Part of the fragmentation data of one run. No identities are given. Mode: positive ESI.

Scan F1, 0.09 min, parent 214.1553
197.1198, int 100
113.0298, int 39
155.0742, int 37
127.0801, int 29
85.0371, int 12
172.9802, int 11
113.9459, int 7
88.1091, int 5
131.0756, int 4
172.0994, int 4
127.0347, int 4
84.0779, int 3
179.1046, int 3
172.1417, int 3
154.9651, int 3
130.0952, int 2

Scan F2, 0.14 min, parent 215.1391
113.9507, int 100
154.9766, int 81
173.1273, int 32
198.1315, int 18
131.0825, int 15
131.9619, int 11
173.0923, int 8
69.9614, int 6
174.0049, int 6
156.0835, int 5
89.0348, int 5
71.9397, int 4
128.0883, int 4
154.9310, int 4
114.0909, int 3
113.0368, int 3
196.9668, int 3
157.0972, int 3
172.9443, int 3
84.0829, int 3
196.9433, int 3
114.0389, int 3

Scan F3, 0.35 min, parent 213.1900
88.1092, int 100
96.9179, int 37
114.8883, int 22
127.0809, int 8
196.1197, int 6
171.1038, int 5
112.8905, int 4
154.0780, int 3
85.0374, int 3

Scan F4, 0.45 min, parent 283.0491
283.0504, int 100
114.9609, int 6
135.0802, int 5
136.0833, int 4
248.1586, int 3
119.0478, int 3
265.1898, int 2
266.1493, int 2
223.1517, int 2
247.1807, int 2
102.9678, int 2
212.1233, int 2
152.0912, int 2
248.1345, int 2
108.0878, int 2
197.0654, int 1
196.1373, int 1
266.1925, int 1
171.0164, int 1
227.0831, int 1
266.2063, int 1
213.1245, int 1

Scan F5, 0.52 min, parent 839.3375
453.1666, int 100
425.1362, int 45
839.3384, int 13

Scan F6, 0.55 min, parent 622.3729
622.3769, int 100
219.1734, int 34
387.1837, int 15
437.1916, int 10
404.2048, int 10
337.0989, int 6
208.1330, int 6
453.1718, int 5
208.1774, int 5
587.4448, int 4
415.1957, int 4
208.1009, int 3
415.2180, int 3
208.1873, int 2
432.2384, int 2
105.0712, int 2
409.1516, int 2
207.9982, int 1
121.0680, int 1
119.0914, int 1
453.1875, int 1

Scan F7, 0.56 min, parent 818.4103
415.2113, int 100
432.2385, int 47
387.1806, int 28
818.4103, int 25
404.2072, int 17
119.0860, int 11
281.1383, int 6
135.0808, int 3

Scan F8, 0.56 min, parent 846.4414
415.2102, int 100
432.2369, int 54
846.4384, int 18
281.1386, int 16
119.0861, int 15
135.0812, int 7
397.2017, int 6
295.1183, int 5

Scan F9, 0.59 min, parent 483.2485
483.2478, int 100
69.0468, int 26
415.2101, int 25
119.0854, int 13
466.1866, int 6
430.3359, int 3
281.1383, int 3
135.0809, int 3
465.3607, int 3
423.2356, int 2
448.3589, int 2
283.1695, int 2
466.3244, int 1
431.2005, int 1
429.3427, int 1
295.1220, int 1
284.1739, int 1
117.0680, int 1
448.3188, int 1
447.3521, int 1
297.1245, int 1
133.0613, int 1

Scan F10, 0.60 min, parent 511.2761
511.2782, int 100
453.1667, int 80
97.0779, int 57
437.1939, int 21
476.3395, int 5
453.1952, int 5
133.0877, int 2

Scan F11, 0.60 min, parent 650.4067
650.4056, int 100
219.1747, int 46
415.2120, int 45
432.2390, int 19
119.0864, int 8
437.1900, int 8
236.1368, int 6
453.1637, int 6
454.1742, int 5
438.1982, int 4
235.1734, int 3
135.0820, int 3
387.1953, int 3
281.1606, int 3
281.1374, int 2
455.1682, int 1
437.2083, int 1
236.1639, int 1
404.1935, int 1

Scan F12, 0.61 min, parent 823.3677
437.1932, int 100
823.3661, int 32
409.1607, int 20
453.1679, int 3

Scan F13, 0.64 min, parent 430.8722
133.0657, int 100
297.1328, int 90
395.2948, int 27
279.1222, int 22
413.3036, int 20
414.1955, int 19
415.2150, int 15
119.0855, int 13
367.2972, int 8
396.1815, int 5
377.2812, int 5
135.0812, int 5
269.1890, int 5
281.1386, int 5
280.1208, int 4
120.0881, int 4
151.0771, int 4
105.0701, int 4
264.1289, int 3
177.1253, int 3
83.0514, int 3
129.0565, int 3

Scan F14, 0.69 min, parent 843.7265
453.1700, int 100
415.2119, int 61
416.2103, int 54
437.1947, int 42
429.3052, int 30
429.2444, int 28
782.1819, int 25
428.3167, int 25
433.2434, int 23
456.1816, int 21
429.3432, int 18
475.2694, int 15
432.2236, int 13
474.2654, int 12
429.2686, int 12
456.1616, int 11
454.1763, int 11
119.0840, int 10
412.3099, int 8
376.2759, int 8
473.2638, int 7
430.2409, int 6

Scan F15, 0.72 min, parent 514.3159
514.3154, int 100
100.1136, int 27
415.2104, int 24
119.0858, int 12
135.0805, int 3
281.1392, int 3
83.0871, int 2
454.1641, int 2
512.6857, int 1
295.1154, int 1
55.0568, int 1
397.2044, int 1

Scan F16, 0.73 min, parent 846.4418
415.2103, int 100
432.2371, int 33
846.4393, int 12
119.0860, int 11
281.1386, int 11
135.0809, int 4
397.2006, int 4
295.1181, int 3

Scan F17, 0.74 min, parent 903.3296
903.3278, int 100
489.1346, int 51
867.3585, int 33
453.1630, int 21
488.2639, int 4
489.3546, int 3
489.2928, int 3
489.3172, int 3
517.1676, int 3
489.2619, int 2
471.2407, int 2
437.1913, int 2
319.0801, int 2
355.0590, int 2
471.3412, int 2
488.3376, int 2
867.3078, int 1
489.2193, int 1
488.1751, int 1

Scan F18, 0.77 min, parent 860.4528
429.2263, int 100
446.2516, int 60
860.4577, int 39
415.2101, int 20
432.2382, int 9
119.0860, int 6
133.1020, int 4
295.1541, int 3
474.2861, int 3
281.1361, int 3

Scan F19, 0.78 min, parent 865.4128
451.2079, int 100
865.4062, int 40
453.1641, int 25
437.1933, int 16
451.1513, int 12

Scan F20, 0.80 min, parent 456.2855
88.1136, int 100
439.3365, int 38
421.3299, int 31
403.3211, int 26
385.3079, int 14
375.3280, int 13
59.0636, int 10
327.2051, int 6
279.2336, int 4
439.2504, int 4
303.2295, int 4
357.3203, int 3
245.2059, int 3
361.3141, int 3
88.0790, int 2
133.0852, int 2
89.0619, int 2
251.1967, int 2
305.2505, int 2
60.0644, int 2

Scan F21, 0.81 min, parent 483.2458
483.2501, int 100
448.3497, int 42
415.2105, int 37
69.0471, int 35
466.3559, int 34
430.3341, int 25
412.3308, int 19
119.0873, int 17
429.3415, int 9
135.0851, int 8
465.3675, int 8
402.3398, int 6
401.3391, int 5
423.2309, int 5
388.3252, int 5
298.2440, int 4
402.3549, int 3
384.3408, int 3
465.3449, int 3
411.3150, int 3
133.0673, int 3
224.1686, int 3

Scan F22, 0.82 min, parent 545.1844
489.1209, int 100
545.1845, int 70
88.1142, int 9
425.1486, int 4
485.1566, int 4

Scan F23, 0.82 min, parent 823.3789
437.1935, int 100
823.3802, int 63
409.1679, int 36
438.1985, int 11
453.1650, int 9
455.1642, int 7
454.1740, int 6
408.1826, int 6
439.1999, int 5
407.1839, int 4
415.2056, int 2

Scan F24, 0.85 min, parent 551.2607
551.2665, int 100
453.1677, int 17
491.1335, int 10
534.3894, int 5
516.3757, int 5
59.0629, int 4
533.3793, int 4
491.1136, int 2
498.3621, int 2
534.2471, int 2
515.3865, int 2
549.4830, int 1
549.5161, int 1
534.3498, int 1
451.1663, int 1
153.0948, int 1
59.0809, int 1
137.1102, int 1
473.1553, int 1
177.0923, int 1
381.1764, int 1
137.0869, int 1

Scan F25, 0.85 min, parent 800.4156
415.2104, int 100
369.1819, int 48
432.2392, int 26
800.4094, int 22
386.2090, int 20
313.1179, int 9
119.0857, int 8
281.1377, int 6
397.2030, int 3
414.2229, int 3
399.1946, int 2
351.1919, int 2

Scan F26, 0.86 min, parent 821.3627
437.1935, int 100
407.1829, int 73
453.1674, int 19
407.1378, int 2

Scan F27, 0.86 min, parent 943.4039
529.2078, int 100
943.4089, int 77
473.1470, int 68
437.1917, int 35
529.3407, int 4
438.1975, int 3

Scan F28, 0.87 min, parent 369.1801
313.1210, int 100
173.0991, int 15
257.0591, int 13
83.0514, int 13
133.0676, int 8
175.0171, int 7
219.1026, int 6
145.1046, int 5
227.0480, int 4
119.0835, int 4
219.1380, int 3
351.3144, int 3
171.1217, int 3

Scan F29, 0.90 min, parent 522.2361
449.1483, int 100
393.0853, int 37
522.2374, int 21
505.2149, int 11
337.0244, int 10
260.9929, int 5

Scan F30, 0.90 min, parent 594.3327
594.3309, int 100
88.1138, int 11
538.2664, int 11
451.1676, int 1
577.2797, int 1

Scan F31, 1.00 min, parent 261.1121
261.1136, int 100
98.9755, int 27
158.9953, int 16
159.0338, int 14
141.0064, int 12
99.9794, int 11
133.0675, int 11
140.0027, int 11
160.0364, int 9
111.0461, int 7
103.0558, int 5
69.0368, int 5
201.0275, int 4
201.1945, int 3
161.0989, int 3
140.9550, int 3
200.9821, int 2
180.9750, int 2
55.0609, int 2
83.0541, int 2
140.9989, int 2
160.0004, int 2

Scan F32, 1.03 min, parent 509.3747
429.3197, int 100
474.3652, int 95
492.3806, int 89
456.3583, int 47
438.3462, int 42
491.3781, int 34
449.1445, int 23
339.2459, int 23
386.3515, int 22
404.3601, int 21
473.3721, int 20
393.0898, int 19
507.7708, int 12
414.3415, int 11
343.2661, int 10
449.1579, int 9
223.1804, int 9
249.1902, int 9
404.3457, int 8
179.1108, int 8
428.3645, int 8
280.2289, int 7

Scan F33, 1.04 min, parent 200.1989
98.9761, int 100
200.2011, int 44
140.0029, int 25
159.0318, int 15
158.9965, int 10
54.9893, int 9
71.9547, int 5
88.0748, int 3
102.0905, int 2

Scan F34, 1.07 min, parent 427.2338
427.2349, int 100
88.1126, int 22
59.0632, int 21
89.1153, int 8
119.0850, int 8
392.3084, int 6
133.0644, int 6
409.3224, int 4
395.1833, int 3
115.0842, int 3
161.0965, int 2
329.1065, int 2
100.1174, int 2
188.1189, int 1
186.1341, int 1
410.2480, int 1
385.1720, int 1
344.9942, int 1
321.2343, int 1
142.0927, int 1
410.2981, int 1
409.2267, int 1

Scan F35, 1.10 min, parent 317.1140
282.2522, int 100
317.1161, int 85
300.2642, int 57
264.2424, int 23
246.2292, int 22
256.9633, int 12
196.9872, int 6
196.9204, int 6
97.1014, int 6
124.1195, int 6
96.0901, int 5
112.1207, int 5
254.2581, int 5
126.1375, int 5
81.0688, int 5
95.0842, int 5
176.1535, int 4
236.2434, int 4
226.1803, int 4
71.0833, int 4
110.1010, int 4
120.0896, int 3

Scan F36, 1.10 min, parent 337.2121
337.2123, int 100
59.0632, int 41
133.0645, int 21
187.1100, int 11
159.1154, int 6
119.0872, int 4
254.1508, int 4
319.2173, int 3
319.2586, int 3
144.0954, int 3
105.0718, int 2
301.1564, int 2
157.1046, int 2
211.1220, int 2
173.1375, int 2
295.1382, int 1
129.0660, int 1
277.0142, int 1
69.0431, int 1
117.0730, int 1
145.0982, int 1
214.9574, int 1

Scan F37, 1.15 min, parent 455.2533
455.2541, int 100
59.0635, int 47
119.0851, int 3
419.3481, int 2
437.3667, int 2
402.2997, int 2
401.3499, int 2
420.3119, int 2
395.3461, int 2
377.3482, int 2
401.3220, int 1
335.1494, int 1
149.1322, int 1
437.3331, int 1

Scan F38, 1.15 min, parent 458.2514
441.2259, int 100
119.0852, int 41
377.3414, int 36
441.3570, int 32
405.3313, int 28
423.3456, int 26
387.3215, int 17
395.3517, int 9
161.1368, int 8
263.2353, int 8
441.3179, int 6
245.2364, int 5
449.8100, int 5
88.1135, int 5
156.1319, int 5
281.2516, int 4
133.0641, int 4
338.2068, int 4
307.1527, int 4
162.1341, int 3
133.1032, int 3
147.0796, int 3

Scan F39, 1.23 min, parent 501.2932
501.2936, int 100
59.0634, int 19
419.1815, int 2
483.3730, int 2
433.1181, int 1
499.6973, int 1
466.3530, int 1
484.3401, int 1
441.1860, int 1
415.2101, int 1
299.2479, int 1

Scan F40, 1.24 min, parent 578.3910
520.3410, int 100
578.3943, int 14
184.0735, int 14
502.3307, int 6
104.1080, int 2

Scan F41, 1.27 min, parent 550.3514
550.3442, int 100
533.2543, int 47
491.2726, int 18
119.0857, int 15
542.3163, int 9
507.2468, int 8
491.2950, int 6
533.3848, int 5
399.1819, int 5
104.1085, int 5
477.2196, int 5
515.3778, int 5
184.0758, int 4
533.2938, int 3
119.0510, int 3
483.2377, int 2
185.0770, int 2
184.0649, int 2
450.1774, int 2
353.1762, int 2
405.2922, int 2
367.2722, int 2

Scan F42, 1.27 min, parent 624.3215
542.3221, int 100
624.3202, int 86
483.2470, int 42
461.2060, int 29
564.3027, int 15
503.1895, int 8
521.2061, int 6
507.2472, int 5
589.4394, int 4
564.2407, int 4
571.4327, int 4
337.2705, int 3
262.0853, int 2
104.1060, int 2
589.4599, int 2

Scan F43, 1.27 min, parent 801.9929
542.3215, int 100
483.2496, int 28
801.9819, int 20
543.3297, int 9
520.3361, int 9
544.3295, int 4
558.3011, int 4
104.1062, int 3
184.0771, int 3
484.2707, int 2

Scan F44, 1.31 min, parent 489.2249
489.2280, int 100
472.2788, int 27
59.0634, int 26
416.2143, int 20
119.0856, int 11
120.0888, int 4
431.1742, int 4
135.0809, int 4
418.3735, int 3
436.3871, int 3
249.1109, int 3
250.1150, int 3
472.3460, int 3
415.2053, int 2
471.3548, int 2
433.1176, int 2
454.3862, int 2
133.0653, int 2
426.3593, int 2
281.1406, int 2
136.0864, int 2
471.3314, int 2

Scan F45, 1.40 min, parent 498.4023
184.0730, int 100
185.0765, int 47
186.0774, int 38
480.3356, int 12
481.3729, int 9
125.0003, int 5
327.2004, int 4
86.0979, int 3

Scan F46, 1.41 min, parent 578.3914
520.3398, int 100
578.3922, int 18
518.3215, int 13
184.0732, int 10
502.3289, int 6
561.2762, int 4
459.2494, int 3
451.1654, int 3
104.1074, int 2

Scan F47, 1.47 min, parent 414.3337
414.3357, int 100
397.2038, int 14
397.2930, int 12
271.1542, int 10
379.3206, int 7
133.0647, int 5
88.1143, int 5
397.3340, int 5
119.0876, int 4
209.1172, int 2
343.3086, int 2
397.2682, int 2
285.1339, int 2
361.3060, int 1
333.3301, int 1
133.0822, int 1
165.0950, int 1
159.1201, int 1
263.1252, int 1
247.1388, int 1
95.0874, int 1
361.2784, int 1

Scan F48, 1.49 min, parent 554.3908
496.3397, int 100
184.0733, int 17
554.3943, int 13
478.3289, int 8
104.1079, int 3

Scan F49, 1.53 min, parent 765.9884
518.3222, int 100
459.2499, int 26
765.9858, int 22
519.3265, int 10
104.1070, int 3

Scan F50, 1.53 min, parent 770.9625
770.9686, int 100
496.3440, int 17
497.3427, int 8
518.3149, int 7
478.3313, int 7
104.1088, int 5
479.3336, int 4
184.0726, int 4
459.2525, int 3
515.3323, int 3
768.4926, int 2
518.3434, int 1
686.2787, int 1
549.2658, int 1
519.3205, int 1
760.4342, int 1
544.3268, int 1
523.2817, int 1
515.8148, int 1
515.2925, int 1
493.2408, int 1
417.0137, int 1

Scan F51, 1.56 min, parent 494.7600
229.0007, int 100
478.2184, int 67
436.1730, int 56
435.1696, int 55
380.1114, int 22
184.0717, int 19
435.1966, int 19
375.1791, int 16
478.3305, int 15
477.2036, int 15
477.3655, int 10
477.2191, int 10
104.1034, int 9
183.0391, int 9
117.0109, int 7
86.0964, int 7
165.0307, int 7
183.0573, int 6
147.0196, int 5
464.2751, int 5
431.1933, int 5
83.0514, int 2

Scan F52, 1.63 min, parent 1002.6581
1002.6562, int 100
991.6733, int 59
496.3366, int 19
518.3198, int 11
992.6768, int 10
459.2479, int 2
534.2962, int 1
478.3289, int 1
497.3407, int 1

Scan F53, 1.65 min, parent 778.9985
518.3206, int 100
544.3377, int 48
778.9940, int 32
459.2497, int 21
485.2635, int 10
519.3246, int 8
545.3420, int 5
104.1078, int 3

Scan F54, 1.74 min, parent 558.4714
281.2477, int 100
558.4673, int 62
317.2681, int 56
523.4354, int 53
541.4474, int 50
505.4298, int 21
299.2597, int 21
263.2382, int 19
207.1762, int 12
225.1850, int 11
189.1635, int 10
245.2303, int 8
459.4140, int 6
469.4214, int 5
487.4211, int 5
141.1295, int 4
127.1116, int 3
175.1495, int 3
541.2768, int 3
155.1443, int 3
253.2468, int 3
415.2131, int 3

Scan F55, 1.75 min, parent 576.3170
576.3198, int 100
477.2179, int 58
435.1710, int 56
229.0053, int 19
520.3397, int 13
379.1112, int 9
183.0392, int 9
100.1132, int 8
559.3874, int 7
559.2870, int 7
558.4553, int 4
559.3245, int 4
518.3185, int 3
546.3198, int 3
119.0863, int 3
184.0757, int 3
559.8057, int 2
280.2408, int 2
59.0670, int 2
558.4713, int 2
446.3672, int 2
560.3117, int 2

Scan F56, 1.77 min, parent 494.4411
494.4435, int 100
88.1144, int 47
435.1703, int 20
477.3726, int 15
477.2131, int 13
435.2698, int 10
441.3400, int 9
477.2822, int 9
379.0924, int 9
459.3488, int 8
183.0399, int 8
184.0754, int 7
229.0041, int 6
477.2373, int 6
435.2821, int 5
163.0135, int 5
339.2838, int 4
477.4188, int 4
125.0069, int 4
86.0960, int 4
399.3298, int 3
459.3977, int 3

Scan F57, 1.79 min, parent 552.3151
552.3229, int 100
88.1137, int 37
535.3987, int 11
535.3021, int 8
517.3871, int 7
237.1610, int 7
496.3324, int 6
184.0715, int 6
517.4144, int 3
516.4321, int 3
409.2596, int 3
535.4363, int 3
499.3738, int 2
437.1783, int 2
509.2571, int 2
331.1539, int 2
544.3279, int 2
435.1604, int 2
297.2482, int 2
550.5781, int 2
431.1840, int 2
509.2795, int 2

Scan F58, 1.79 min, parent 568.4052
510.3565, int 100
184.0739, int 27
568.4071, int 13
509.2620, int 4
481.3539, int 3
492.3549, int 3
104.1077, int 2

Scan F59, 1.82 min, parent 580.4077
522.3569, int 100
580.4087, int 26
184.0736, int 11
504.3460, int 6

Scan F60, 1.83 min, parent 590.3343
590.3344, int 100
435.1701, int 74
491.2340, int 23
229.0033, int 17
510.4370, int 7
532.3411, int 6
379.1078, int 6
183.0415, int 5
100.1123, int 4
555.4424, int 4
573.4502, int 4
493.4108, int 3
184.0738, int 2
473.2717, int 2
165.0321, int 2

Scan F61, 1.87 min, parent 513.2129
457.1516, int 100
513.2143, int 37
184.0720, int 2

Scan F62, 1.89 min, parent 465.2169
235.1473, int 100
331.1457, int 62
259.0135, int 36
220.1238, int 35
465.2233, int 32
237.1652, int 27
448.3528, int 21
213.0533, int 15
223.1473, int 12
281.1129, int 10
448.2304, int 10
313.1346, int 10
119.0856, int 10
197.0705, int 9
409.1176, int 8
225.0654, int 7
299.1171, int 6
113.0016, int 6
224.1714, int 6
447.3526, int 5
195.0399, int 5
131.0848, int 5

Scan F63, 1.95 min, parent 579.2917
88.1133, int 100
59.0637, int 37
89.1158, int 26
436.1699, int 24
561.4824, int 22
465.1806, int 19
229.0010, int 11
355.2096, int 10
547.8069, int 9
409.1196, int 7
492.2485, int 7
184.0828, int 7
435.1769, int 7
449.1485, int 4
561.4024, int 4
521.3463, int 4
519.3341, int 4

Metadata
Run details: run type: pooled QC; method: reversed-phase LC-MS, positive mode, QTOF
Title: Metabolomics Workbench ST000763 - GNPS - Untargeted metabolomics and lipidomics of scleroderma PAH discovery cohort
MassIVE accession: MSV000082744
